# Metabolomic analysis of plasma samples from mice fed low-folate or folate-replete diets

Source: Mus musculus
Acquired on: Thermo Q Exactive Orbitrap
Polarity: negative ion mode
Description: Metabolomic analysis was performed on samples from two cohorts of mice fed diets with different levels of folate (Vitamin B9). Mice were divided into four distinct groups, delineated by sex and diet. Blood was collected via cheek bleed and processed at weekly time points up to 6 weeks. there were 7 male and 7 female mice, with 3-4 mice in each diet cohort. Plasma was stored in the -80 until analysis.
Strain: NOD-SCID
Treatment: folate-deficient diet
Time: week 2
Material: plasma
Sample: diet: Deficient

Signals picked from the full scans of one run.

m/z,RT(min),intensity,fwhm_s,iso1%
832.715,18.22,5.7e4,6,-
317.922,18.22,5.6e4,13,-
668.766,18.22,4.5e4,9,-
277.930,18.22,4.2e4,13,-
905.696,18.22,3.6e4,7,-
522.807,18.24,2.2e5,12,-
628.774,18.24,1.8e5,9,-
562.801,18.24,1.2e5,13,-
946.671,18.24,7.9e4,8,-
125.900,18.24,7.9e4,14,-
587.799,18.24,7.6e4,11,-
368.921,18.24,7.1e4,12,-
288.896,18.24,6.5e4,11,-
754.736,18.24,5.6e4,7,-
408.914,18.24,5.2e4,11,-
701.753,18.24,5.1e4,8,-
328.889,18.24,4.7e4,13,-
648.770,18.24,4.6e4,7,-
194.906,18.24,3.5e4,7,-
196.985,18.26,1.5e5,12,-
106.994,18.26,1.5e5,18,-
734.739,18.26,1.3e5,9,-
145.986,18.26,1.2e5,12,-
302.949,18.26,9.8e4,10,-
567.803,18.26,8.4e4,7,-
262.956,18.26,7.2e4,10,-
383.857,18.26,6.0e4,6,-
284.899,18.26,5.9e4,12,-
962.645,18.26,5.3e4,6,-
681.757,18.26,5.2e4,6,-
787.722,18.26,4.8e4,6,-
595.787,18.26,4.5e4,7,-
575.791,18.26,3.6e4,7,-
644.748,18.28,9.9e4,8,-
856.680,18.28,8.7e4,7,-
578.775,18.28,8.6e4,13,-
750.714,18.28,7.8e4,8,-
636.761,18.28,7.0e4,4,-
363.861,18.28,6.9e4,6,-
236.977,18.28,5.9e4,10,-
978.618,18.28,4.6e4,6,-
603.773,18.28,4.2e4,7,-
656.756,18.28,4.2e4,5,-
461.838,18.28,4.1e4,12,-
742.724,18.28,3.8e4,6,-
125.005,18.30,1.6e5,15,-
131.013,18.30,1.6e5,13,-
538.781,18.30,1.5e5,13,-
180.933,18.30,8.6e4,17,-
424.830,18.30,7.1e4,10,-
477.812,18.30,6.4e4,8,-
469.825,18.30,6.1e4,6,-
599.751,18.30,5.1e4,7,-
418.841,18.30,5.0e4,14,-
583.777,18.30,3.8e4,5,-
725.713,18.30,3.7e4,5,-
458.833,18.30,3.5e4,14,-
472.809,18.32,2.1e5,12,-
660.721,18.32,7.8e4,11,22
872.654,18.32,6.7e4,6,-
352.869,18.32,5.9e4,18,-
888.627,18.32,5.7e4,6,-
766.688,18.32,5.3e4,11,-
474.808,18.32,5.0e4,13,-
184.930,18.32,4.4e4,18,-
591.764,18.32,3.9e4,7,-
172.966,18.32,3.7e4,15,-
371.848,18.32,3.5e4,10,-
366.845,18.34,4.6e5,16,5
200.942,18.34,4.2e5,18,-
432.817,18.34,3.5e5,13,11
554.756,18.34,1.3e5,24,-
312.876,18.34,9.8e4,18,-
158.951,18.34,6.8e4,17,-
782.662,18.34,6.8e4,10,31
230.931,18.34,6.8e4,14,-
304.870,18.34,6.0e4,16,-
485.799,18.34,5.0e4,7,-
81.015,18.34,4.7e4,15,-
161.960,18.34,4.4e4,6,-
440.804,18.34,4.2e4,14,-
700.715,18.34,4.1e4,8,-
488.783,18.36,1.6e5,30,-
227.932,18.36,7.7e4,16,-
594.749,18.36,5.9e4,23,-
814.610,18.36,4.5e4,20,-
493.786,18.36,4.2e4,14,-
501.773,18.36,4.2e4,17,-
296.902,18.36,3.7e4,14,-
382.819,18.38,3.5e5,25,-
194.909,18.38,1.8e5,14,-
504.757,18.38,1.4e5,25,-
243.906,18.38,5.4e4,17,-
164.959,18.38,5.0e4,16,-
506.755,18.38,4.7e4,20,-
293.904,18.38,4.5e4,16,-
556.754,18.38,3.7e4,18,-
309.878,18.38,3.7e4,22,-
904.599,18.38,3.6e4,13,-
448.791,18.40,2.9e5,26,8
344.824,18.40,1.3e5,19,-
570.730,18.40,1.1e5,20,-
238.898,18.40,5.3e4,10,-
798.636,18.40,5.1e4,20,51
490.781,18.40,4.9e4,26,-
222.924,18.42,3.4e5,14,-
398.793,18.42,2.4e5,20,-
74.968,18.42,1.5e5,17,-
520.731,18.42,1.0e5,16,-
200.904,18.42,9.4e4,13,-
586.704,18.42,8.7e4,19,-
384.817,18.42,7.9e4,24,-
400.791,18.42,7.4e4,17,-
320.844,18.42,7.4e4,17,-
610.724,18.42,4.9e4,24,-
676.697,18.42,4.8e4,26,-
161.960,18.42,4.7e4,8,-
588.702,18.42,4.5e4,16,-
572.728,18.42,3.8e4,19,-
358.800,18.44,3.0e5,16,-
464.765,18.44,2.4e5,23,7
216.916,18.44,1.8e5,14,-
172.926,18.44,1.2e5,16,-
156.914,18.44,1.1e5,14,-
360.798,18.44,1.0e5,16,-
294.826,18.44,7.6e4,12,-
482.737,18.44,6.1e4,16,-
626.698,18.44,5.8e4,19,-
224.923,18.44,5.2e4,14,-
172.918,18.44,4.8e4,16,-
509.760,18.44,4.4e4,14,53
203.913,18.44,4.0e4,11,-
292.828,18.46,2.5e5,13,-
94.993,18.46,2.0e5,30,-
414.767,18.46,1.2e5,17,-
97.984,18.46,9.9e4,14,-
374.774,18.46,9.2e4,14,-
336.818,18.46,6.8e4,13,-
602.678,18.46,5.7e4,16,-
708.645,18.46,4.9e4,14,-
830.584,18.46,4.3e4,11,-
416.765,18.46,3.8e4,16,-
162.948,18.48,1.1e5,20,-
141.974,18.48,4.6e4,17,-
376.772,18.48,3.6e4,11,-
116.964,18.48,3.5e4,6,-
496.712,18.50,5.6e4,16,-
154.063,18.50,4.3e4,48,-
161.953,18.50,3.5e4,22,-
480.739,18.52,1.5e5,19,-
536.705,18.52,5.3e4,16,-
522.729,18.52,3.5e4,18,-
143.108,18.54,3.1e5,14,-
125.900,18.54,8.9e4,34,-
123.902,18.62,2.3e5,55,-
100.986,18.74,4.2e5,8,-
94.993,18.78,2.4e5,21,-
114.936,18.80,3.7e4,13,-
143.108,18.94,2.7e5,7,-
125.900,18.94,6.8e4,43,-
114.936,19.29,3.5e4,16,-
143.108,19.35,3.2e5,30,-
94.993,19.45,3.1e5,24,-
114.936,19.57,3.7e4,11,-
143.108,19.61,2.8e5,13,-
94.993,19.69,3.2e5,10,-
125.900,19.75,6.1e4,18,-
94.993,19.83,3.4e5,8,-
